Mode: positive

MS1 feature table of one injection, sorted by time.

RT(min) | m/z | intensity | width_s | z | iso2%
17.78 | 472.387 | 7.2e1 | 3 | - | -
17.78 | 907.737 | 6.6e1 | 7 | - | -
17.79 | 397.350 | 1.3e2 | 22 | - | -
17.79 | 651.539 | 9.2e1 | 4 | - | -
17.79 | 732.580 | 7.1e1 | 2 | - | -
17.80 | 696.617 | 1.2e2 | 3 | - | -
17.80 | 525.854 | 1.0e2 | 3 | - | -
17.81 | 462.828 | 1.3e2 | 3 | - | -
17.81 | 463.821 | 1.1e2 | 3 | - | -
17.82 | 412.792 | 1.2e2 | 3 | - | -
17.82 | 416.791 | 1.2e2 | 3 | - | -
17.82 | 117.968 | 8.1e1 | 2 | - | -
17.83 | 141.003 | 1.6e2 | 3 | - | -
17.84 | 199.990 | 8.5e1 | 6 | - | -
17.84 | 402.791 | 3.6e1 | 7 | - | -
17.85 | 153.994 | 4.1e1 | 3 | - | -
17.86 | 277.869 | 1.6e2 | 7 | - | -
17.86 | 158.010 | 1.3e2 | 19 | - | -
17.86 | 241.892 | 1.0e2 | 5 | - | -
17.86 | 279.865 | 7.5e1 | 4 | - | -
17.86 | 126.971 | 5.4e1 | 19 | - | -
17.87 | 110.524 | 9.3e1 | 11 | - | -
17.87 | 163.998 | 6.1e1 | 8 | - | -
17.87 | 282.913 | 4.2e1 | 4 | - | -
17.88 | 137.974 | 4.0e1 | 4 | - | -
17.88 | 130.013 | 8.3e1 | 10 | - | -
17.88 | 404.803 | 6.4e1 | 4 | - | -
17.88 | 129.962 | 4.4e1 | 12 | - | -
17.89 | 172.000 | 1.3e2 | 8 | - | -
17.89 | 293.873 | 6.4e1 | 5 | - | -
17.89 | 153.005 | 5.5e1 | 5 | - | -
17.89 | 525.720 | 5.2e1 | 5 | - | -
17.89 | 512.825 | 4.5e1 | 9 | - | -
17.89 | 314.896 | 4.4e1 | 10 | - | -
17.89 | 187.971 | 3.7e1 | 10 | - | -
17.89 | 143.048 | 3.6e1 | 15 | - | -
17.90 | 254.866 | 8.1e1 | 9 | - | -
17.90 | 102.017 | 5.9e1 | 20 | - | -
17.91 | 297.888 | 1.6e2 | 10 | - | -
17.91 | 131.937 | 1.2e2 | 5 | - | -
17.91 | 112.966 | 6.7e1 | 14 | - | -
17.91 | 180.997 | 6.1e1 | 7 | - | -
17.91 | 109.025 | 5.2e1 | 11 | - | -
17.91 | 136.467 | 3.5e1 | 4 | - | -
17.92 | 304.897 | 1.2e2 | 9 | - | -
17.92 | 139.002 | 6.9e1 | 11 | - | -
17.92 | 201.004 | 5.8e1 | 13 | - | -
17.92 | 597.649 | 4.2e1 | 9 | - | -
17.92 | 398.771 | 3.6e1 | 5 | - | -
17.93 | 147.975 | 1.3e2 | 13 | - | -
17.93 | 275.893 | 1.1e2 | 9 | - | -
17.93 | 259.893 | 1.1e2 | 6 | - | -
17.93 | 230.886 | 3.6e1 | 5 | - | -
17.94 | 453.779 | 8.3e1 | 6 | - | -
17.94 | 155.993 | 6.9e1 | 4 | - | -
17.94 | 260.885 | 5.6e1 | 6 | - | -
17.94 | 375.798 | 3.8e1 | 5 | - | -
17.94 | 176.979 | 3.8e1 | 13 | - | -
17.94 | 247.950 | 7.7e1 | 15 | - | -
17.94 | 298.890 | 4.8e1 | 5 | - | -
17.95 | 263.876 | 6.9e1 | 7 | - | -
17.95 | 481.723 | 5.0e1 | 7 | - | -
17.96 | 408.791 | 1.6e2 | 14 | - | -
17.96 | 184.992 | 9.2e1 | 7 | - | -
17.96 | 288.896 | 8.8e1 | 6 | - | -
17.96 | 183.995 | 8.0e1 | 8 | - | -
17.96 | 143.969 | 8.0e1 | 11 | - | -
17.96 | 272.902 | 3.7e1 | 8 | - | -
17.97 | 199.996 | 4.4e1 | 10 | - | -
17.97 | 127.971 | 4.1e1 | 10 | - | -
17.98 | 256.883 | 8.6e1 | 4 | - | -
17.98 | 156.980 | 8.5e1 | 5 | - | -
17.98 | 318.801 | 6.5e1 | 13 | - | -
17.99 | 295.890 | 1.5e2 | 6 | - | -
17.99 | 285.893 | 9.1e1 | 4 | - | -
17.99 | 361.799 | 4.5e1 | 5 | - | -
17.99 | 140.999 | 3.7e1 | 5 | - | -
17.99 | 114.972 | 1.2e2 | 19 | - | -
17.99 | 172.000 | 9.5e1 | 9 | - | -
17.99 | 276.902 | 8.1e1 | 15 | - | -
17.99 | 155.998 | 7.3e1 | 7 | - | -
17.99 | 131.976 | 4.4e1 | 12 | - | -
17.99 | 328.901 | 3.7e1 | 6 | - | -
17.99 | 230.889 | 3.5e1 | 9 | - | -
18.00 | 244.875 | 4.9e1 | 11 | - | -
18.01 | 480.720 | 6.9e1 | 9 | - | -
18.01 | 140.963 | 5.2e1 | 6 | - | -
18.01 | 165.989 | 4.3e1 | 9 | - | -
18.02 | 142.968 | 1.6e2 | 19 | - | -
18.02 | 275.893 | 7.6e1 | 6 | - | -
18.02 | 481.731 | 3.9e1 | 4 | - | -
18.03 | 115.970 | 7.4e1 | 3 | - | -
18.04 | 138.999 | 3.5e1 | 4 | - | -
18.05 | 143.966 | 7.6e1 | 3 | - | -
18.05 | 305.903 | 4.1e1 | 4 | - | -
18.09 | 156.976 | 4.3e1 | 4 | - | -
18.14 | 139.970 | 9.0e1 | 16 | - | -
18.15 | 140.962 | 3.7e1 | 8 | - | -
18.17 | 275.893 | 3.8e1 | 5 | - | -
18.18 | 263.871 | 4.2e1 | 10 | - | -
